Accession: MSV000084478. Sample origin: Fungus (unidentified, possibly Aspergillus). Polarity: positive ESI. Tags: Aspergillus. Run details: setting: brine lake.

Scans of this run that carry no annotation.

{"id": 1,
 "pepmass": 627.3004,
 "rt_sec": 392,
 "peaks": [[483.2474,44],[484.2515,10],[542.3211,100],[543.3239,33],[544.3256,4]]}

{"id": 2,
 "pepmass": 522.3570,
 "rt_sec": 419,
 "peaks": [[258.1096,6],[313.2734,4],[337.2717,4],[339.2884,8],[340.2924,3],[445.2689,2],[459.2477,48],[460.2509,16],[461.2532,5],[502.3271,4],[504.3434,28],[505.3469,9],[518.3216,5],[519.3248,3],[520.3376,13],[522.3552,100]]}

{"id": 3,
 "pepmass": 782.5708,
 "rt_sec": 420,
 "peaks": [[502.3292,1],[515.3195,1],[518.3203,2],[519.3249,1],[520.3389,1],[544.3365,2],[545.3383,1],[599.5039,1],[778.5366,1],[779.5405,2],[780.5529,2],[782.5698,100]]}

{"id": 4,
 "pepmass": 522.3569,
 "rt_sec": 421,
 "peaks": [[258.1101,4],[301.1399,1],[337.2729,2],[339.2889,7],[340.2924,2],[445.2709,2],[459.2475,18],[460.2512,8],[461.2533,2],[502.3259,2],[504.3441,27],[505.3474,8],[506.3504,2],[518.3204,3],[519.3253,2],[520.3380,7],[522.3550,100]]}

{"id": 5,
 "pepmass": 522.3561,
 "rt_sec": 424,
 "peaks": [[258.1100,3],[301.1407,1],[313.2726,2],[337.2723,2],[338.2746,1],[339.2891,7],[340.2934,1],[445.2691,2],[459.2469,16],[460.2501,7],[461.2519,2],[502.3269,2],[504.3442,31],[505.3481,6],[506.3499,1],[518.3195,3],[519.3226,2],[520.3382,9],[522.3546,100]]}

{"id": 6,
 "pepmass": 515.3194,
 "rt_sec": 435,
 "peaks": [[311.1279,3],[313.2703,1],[319.2243,3],[341.2055,13],[342.2087,4],[401.2917,1],[409.1011,1],[459.2464,11],[460.2503,1],[511.3029,1],[515.3179,100]]}

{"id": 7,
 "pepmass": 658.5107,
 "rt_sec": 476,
 "peaks": [[265.1631,10],[283.1768,5],[327.1998,5],[371.2271,8],[399.1797,3],[415.2537,9],[459.2790,100],[460.2839,22],[461.2828,8],[641.4789,4],[658.5104,19]]}

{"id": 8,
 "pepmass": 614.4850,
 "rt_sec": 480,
 "peaks": [[265.1637,5],[283.1757,3],[309.1885,4],[327.2005,4],[371.2277,10],[377.2618,5],[378.2735,3],[397.2436,3],[415.2530,100],[416.2564,13],[597.4507,4],[614.4819,13]]}

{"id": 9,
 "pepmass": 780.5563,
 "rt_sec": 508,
 "peaks": [[502.3293,3],[503.3310,1],[504.2448,1],[518.3270,1],[520.3389,6],[521.3453,1],[593.4530,2],[594.4575,1],[595.4664,1],[596.4711,1],[597.4841,2],[598.4883,1],[599.4996,2],[600.5074,1],[693.4977,1],[695.5227,1],[717.4452,2],[718.4489,1],[719.4598,2],[721.4748,2],[722.4840,1],[762.5024,1],[776.5193,4],[777.5216,3],[778.4794,1],[778.5342,8],[780.5540,100]]}

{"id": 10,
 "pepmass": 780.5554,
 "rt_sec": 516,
 "peaks": [[325.2113,1],[500.3094,1],[502.3296,1],[520.3384,5],[521.3426,1],[571.4702,2],[572.4740,1],[573.4861,1],[593.4532,10],[594.4556,6],[595.4692,5],[596.4727,1],[597.4833,3],[598.4882,1],[599.4991,1],[695.5233,2],[696.5258,1],[717.4459,12],[718.4490,8],[719.4589,10],[720.4646,4],[721.4767,4],[722.4797,1],[776.5194,22],[777.5222,16],[778.5340,18],[780.5535,100]]}

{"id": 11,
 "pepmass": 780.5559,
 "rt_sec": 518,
 "peaks": [[325.2117,1],[500.3113,1],[502.3294,1],[518.3230,1],[520.3379,5],[521.3430,1],[571.4718,1],[572.4772,1],[573.4896,1],[593.4542,3],[594.4572,2],[595.4672,2],[596.4717,1],[597.4850,2],[599.5037,1],[695.5196,2],[696.5257,1],[717.4453,5],[718.4489,3],[719.4568,4],[720.4620,1],[721.4758,2],[722.4780,1],[776.5188,9],[777.5225,6],[778.4793,1],[778.5353,10],[780.5535,100]]}

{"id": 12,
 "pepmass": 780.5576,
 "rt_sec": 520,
 "peaks": [[502.3271,2],[503.3316,1],[518.3228,1],[520.3383,4],[521.3430,1],[571.4716,1],[593.4523,3],[594.4570,2],[595.4686,1],[596.4731,1],[597.4864,1],[599.5042,1],[693.5024,1],[695.5224,2],[696.5247,1],[717.4454,3],[718.4517,1],[719.4594,2],[720.4655,1],[721.4745,1],[722.4825,1],[776.5193,5],[777.5233,4],[778.5345,7],[780.5540,100]]}

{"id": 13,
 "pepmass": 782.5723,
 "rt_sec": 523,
 "peaks": [[520.3384,1],[778.5344,1],[780.5539,30],[782.5702,100]]}

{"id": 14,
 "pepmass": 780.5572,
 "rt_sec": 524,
 "peaks": [[502.3278,1],[518.3227,1],[520.3385,4],[521.3416,1],[593.4550,1],[594.4566,1],[595.4682,1],[597.4868,1],[598.4883,1],[599.5018,1],[695.5207,1],[717.4436,2],[718.4492,1],[719.4596,1],[720.4633,1],[721.4728,1],[776.5198,3],[777.5210,1],[778.4771,1],[778.5377,3],[780.5541,100]]}

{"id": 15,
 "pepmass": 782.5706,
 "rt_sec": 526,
 "peaks": [[520.3390,2],[780.5537,32],[782.5699,100]]}

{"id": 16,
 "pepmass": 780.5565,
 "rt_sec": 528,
 "peaks": [[502.3290,1],[503.3339,1],[518.3225,1],[520.3389,4],[521.3437,1],[593.4532,2],[594.4552,1],[595.4654,1],[597.4843,1],[599.4999,1],[695.5213,1],[696.5231,1],[717.4450,1],[718.4481,1],[719.4606,1],[721.4758,1],[776.5198,2],[777.5225,2],[778.5329,3],[780.5540,100]]}

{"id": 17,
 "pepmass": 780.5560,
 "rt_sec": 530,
 "peaks": [[502.3269,2],[518.3242,1],[520.3383,3],[521.3423,1],[593.4530,1],[594.4576,1],[595.4659,1],[597.4847,1],[599.5020,1],[695.5190,1],[717.4458,1],[718.4471,1],[719.4571,1],[721.4769,1],[776.5188,2],[777.5198,2],[778.4802,1],[778.5339,4],[780.5536,100]]}

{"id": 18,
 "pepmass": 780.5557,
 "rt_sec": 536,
 "peaks": [[502.3288,1],[518.3234,1],[520.3388,3],[521.3434,1],[571.4714,1],[593.4152,1],[593.4525,3],[594.4559,1],[595.4670,1],[597.4860,1],[598.4872,1],[599.5015,1],[695.5203,3],[696.5258,1],[717.4109,1],[717.4460,3],[718.4112,1],[718.4485,2],[719.4579,1],[720.4656,1],[721.4767,2],[722.4811,1],[776.5197,7],[777.5209,5],[778.5336,5],[780.5540,100]]}

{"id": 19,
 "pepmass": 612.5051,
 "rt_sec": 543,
 "peaks": [[257.2458,100],[258.2517,10],[270.9763,11],[301.2741,74],[303.2289,9],[345.3004,12],[355.0707,13],[363.3078,11],[403.3430,23],[404.3449,23],[405.1067,9],[415.2602,9],[421.3535,10],[437.2017,17],[467.3695,23],[468.3745,15],[477.1365,10],[508.2739,11],[529.2516,42],[530.2526,25],[594.1998,11],[595.4761,15],[609.3588,29],[610.3678,12],[610.4061,10],[612.5047,23]]}

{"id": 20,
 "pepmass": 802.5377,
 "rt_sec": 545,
 "peaks": [[597.4858,2],[619.4691,20],[620.4721,6],[621.4843,24],[622.4875,8],[743.4621,42],[744.4645,13],[745.4772,65],[746.4802,20],[747.4828,3],[802.5359,100]]}

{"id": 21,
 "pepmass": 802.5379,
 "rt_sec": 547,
 "peaks": [[599.5009,2],[619.4692,22],[620.4722,6],[621.4844,25],[622.4879,7],[743.4622,45],[744.4651,14],[745.4772,62],[746.4805,19],[747.4827,3],[802.5358,100]]}

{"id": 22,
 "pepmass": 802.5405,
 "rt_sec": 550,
 "peaks": [[597.4866,2],[599.5025,2],[619.4695,22],[620.4728,7],[621.4848,26],[622.4880,8],[743.4626,45],[744.4653,15],[745.4777,63],[746.4811,20],[747.4833,3],[802.5364,100]]}

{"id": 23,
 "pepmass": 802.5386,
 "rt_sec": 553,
 "peaks": [[597.4873,2],[599.5012,2],[619.4693,21],[620.4726,6],[621.4846,23],[622.4880,7],[743.4622,45],[744.4654,15],[745.4774,58],[746.4805,19],[747.4825,3],[802.5361,100]]}

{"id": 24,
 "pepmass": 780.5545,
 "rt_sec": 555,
 "peaks": [[502.3287,1],[518.3214,1],[520.3401,3],[521.3425,1],[593.4180,1],[593.4520,2],[594.4557,1],[595.4684,1],[597.4873,1],[695.5220,7],[696.5248,3],[697.5294,1],[717.4087,1],[717.4467,2],[718.4495,1],[719.4597,1],[721.4763,1],[776.4824,1],[776.5182,3],[777.5234,2],[778.5342,3],[780.5544,100]]}

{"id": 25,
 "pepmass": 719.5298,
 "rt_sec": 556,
 "peaks": [[573.4862,2],[574.4897,7],[575.5029,54],[576.5051,19],[577.5179,66],[578.5215,19],[579.5244,5],[719.5276,100]]}

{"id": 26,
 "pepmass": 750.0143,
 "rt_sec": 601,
 "peaks": [[314.2439,5],[336.2573,4],[341.3419,5],[377.2150,4],[419.2223,3],[604.5374,5],[745.5139,4],[746.4672,10],[747.4667,5],[747.5590,100],[750.0133,6]]}

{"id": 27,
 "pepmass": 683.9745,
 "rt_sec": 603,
 "peaks": [[254.1425,29],[276.1543,29],[289.1631,24],[297.3131,29],[314.2456,36],[333.1871,79],[336.2579,40],[341.3411,44],[375.2018,34],[377.2146,100],[385.3659,53],[421.2403,77],[465.2642,20],[471.3255,22],[613.4387,23],[615.4960,63],[616.4976,40],[657.3660,29],[680.4122,22],[680.9135,20],[682.4219,24]]}

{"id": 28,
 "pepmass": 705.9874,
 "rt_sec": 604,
 "peaks": [[561.4877,14],[562.4919,7],[703.5337,100]]}

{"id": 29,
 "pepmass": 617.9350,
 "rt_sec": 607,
 "peaks": [[314.2431,10],[331.1712,8],[333.1855,12],[335.2208,10],[357.2017,10],[375.1971,9],[377.2149,22],[419.2264,11],[421.2404,22],[465.2686,11],[569.3140,11],[613.3381,14],[614.4414,8],[615.4584,65],[615.4946,100],[615.5795,10]]}

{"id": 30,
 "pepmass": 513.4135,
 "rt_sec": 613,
 "peaks": [[509.3567,5],[509.4550,5],[509.8578,3],[510.3452,100],[510.8472,42],[511.3487,21],[511.8487,5],[513.4127,66]]}

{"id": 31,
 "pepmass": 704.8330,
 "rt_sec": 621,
 "peaks": [[351.2247,41],[362.9260,60],[371.2377,28],[380.2441,63],[389.2504,87],[400.2605,27],[409.2664,100],[409.7667,51],[410.2697,31],[430.9123,36],[438.2890,95],[438.7877,48],[447.2914,83],[467.3090,70],[467.8109,38],[496.3280,93],[496.8362,25],[505.3325,55],[525.3479,40],[554.3704,32],[561.4858,70],[562.4918,44],[563.3771,42],[583.3925,25],[621.4188,68],[622.4218,38],[679.4610,48],[680.4655,28]]}

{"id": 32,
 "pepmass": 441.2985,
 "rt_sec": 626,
 "peaks": [[315.1554,7],[316.1593,2],[371.1630,1],[381.2009,1],[385.1809,2],[388.1953,1],[437.3313,1],[437.3945,2],[438.5010,2],[439.3017,5],[439.3358,2],[439.5139,1],[441.2972,100]]}

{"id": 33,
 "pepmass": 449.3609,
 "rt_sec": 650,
 "peaks": [[337.2351,2],[338.2380,2],[341.1876,1],[406.3027,1],[445.3151,3],[445.3407,2],[446.3130,5],[446.3788,4],[447.2934,32],[447.3440,6],[447.3797,3],[449.3602,100]]}

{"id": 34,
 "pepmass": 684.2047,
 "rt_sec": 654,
 "peaks": [[266.9983,5],[281.0519,11],[282.0508,6],[295.1040,6],[299.0636,5],[324.9861,3],[341.0180,46],[342.0186,9],[343.0171,8],[355.0696,63],[356.0707,27],[357.0676,11],[358.0687,4],[359.0292,36],[360.0291,10],[361.0260,8],[400.9834,7],[429.0888,100],[430.0893,39],[431.0873,18],[432.0874,7],[475.0049,3],[489.0523,4],[684.2048,5]]}

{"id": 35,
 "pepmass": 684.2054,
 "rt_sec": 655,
 "peaks": [[266.9995,7],[281.0506,13],[285.0093,4],[295.1022,7],[299.0623,5],[341.0181,46],[342.0189,10],[343.0154,7],[344.0141,3],[355.0701,57],[356.0707,17],[357.0669,6],[359.0286,30],[360.0283,12],[361.0262,5],[400.9846,4],[429.0891,100],[430.0892,42],[431.0870,20],[432.0872,6]]}

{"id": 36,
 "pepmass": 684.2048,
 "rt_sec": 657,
 "peaks": [[266.9997,7],[281.0518,14],[285.0088,5],[295.1028,5],[299.0618,7],[341.0181,50],[342.0199,13],[343.0161,9],[355.0702,56],[356.0712,20],[357.0696,7],[358.0693,3],[359.0291,34],[360.0289,12],[361.0273,5],[400.9855,5],[429.0890,100],[430.0896,35],[431.0873,19],[432.0872,7],[475.0043,3],[489.0556,4],[684.2043,4]]}

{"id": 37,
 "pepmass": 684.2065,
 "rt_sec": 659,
 "peaks": [[266.9995,6],[281.0521,10],[282.0513,3],[295.1033,5],[299.0628,6],[341.0182,50],[342.0190,12],[343.0140,6],[355.0695,62],[356.0710,20],[357.0672,10],[359.0294,34],[360.0306,9],[361.0251,7],[400.9851,4],[429.0890,100],[430.0905,38],[431.0867,24],[432.0860,6],[475.0026,4],[489.0549,5],[684.2035,6]]}

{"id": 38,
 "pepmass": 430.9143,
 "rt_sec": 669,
 "peaks": [[309.2788,3],[311.2961,12],[427.3399,3],[429.3188,100]]}

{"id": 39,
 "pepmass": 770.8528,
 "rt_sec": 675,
 "peaks": [[294.9388,17],[362.9264,100],[363.9293,7],[430.9138,79],[431.9162,6],[432.9163,4],[498.9012,7],[566.8911,4],[634.8732,3],[766.5331,13],[767.5366,6],[768.5538,14]]}

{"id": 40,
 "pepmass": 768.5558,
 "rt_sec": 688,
 "peaks": [[441.2353,2],[583.4680,3],[599.5021,4],[600.5070,4],[601.5164,12],[602.5207,5],[603.5265,3],[622.4886,2],[623.4997,18],[624.5025,9],[625.5125,4],[683.5195,2],[707.4578,3],[708.4635,2],[721.4775,15],[722.4815,8],[723.4905,6],[724.4947,2],[736.4498,2],[739.4374,3],[740.4360,2],[744.4571,2],[764.5190,40],[764.6407,3],[765.5225,28],[765.6434,3],[766.5328,27],[768.5537,100]]}

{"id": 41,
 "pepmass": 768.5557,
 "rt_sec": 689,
 "peaks": [[583.4677,2],[599.5052,5],[601.5172,12],[602.5209,6],[603.5313,3],[623.4992,18],[624.5026,10],[625.5145,3],[683.5251,2],[696.4218,2],[707.4614,2],[708.4569,5],[720.4625,2],[721.4783,16],[722.4810,9],[723.4888,6],[724.4855,2],[736.4511,2],[737.4522,2],[738.4952,2],[739.4352,3],[746.4690,2],[764.5184,39],[764.6432,3],[765.5219,29],[765.6417,3],[766.5327,25],[768.5529,100]]}

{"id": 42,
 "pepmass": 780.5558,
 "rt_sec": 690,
 "peaks": [[500.3130,1],[502.3304,1],[518.3232,1],[520.3392,2],[521.3417,1],[597.4850,1],[695.5195,2],[696.5240,1],[776.5220,1],[777.5221,1],[778.5337,1],[780.5545,100]]}

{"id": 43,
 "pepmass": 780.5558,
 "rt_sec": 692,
 "peaks": [[502.3269,1],[520.3395,2],[521.3411,1],[597.4849,1],[695.5217,1],[717.4460,1],[776.5165,1],[778.5325,1],[780.5542,100]]}

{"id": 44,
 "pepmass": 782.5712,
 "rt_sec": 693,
 "peaks": [[780.5540,78],[782.5692,100]]}

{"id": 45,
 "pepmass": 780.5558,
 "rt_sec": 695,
 "peaks": [[502.3263,1],[518.3226,1],[520.3394,2],[597.4859,1],[695.5205,1],[776.5197,1],[777.5234,1],[778.5317,1],[780.5537,100]]}

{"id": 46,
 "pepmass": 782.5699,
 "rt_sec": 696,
 "peaks": [[780.5535,70],[782.5692,100]]}
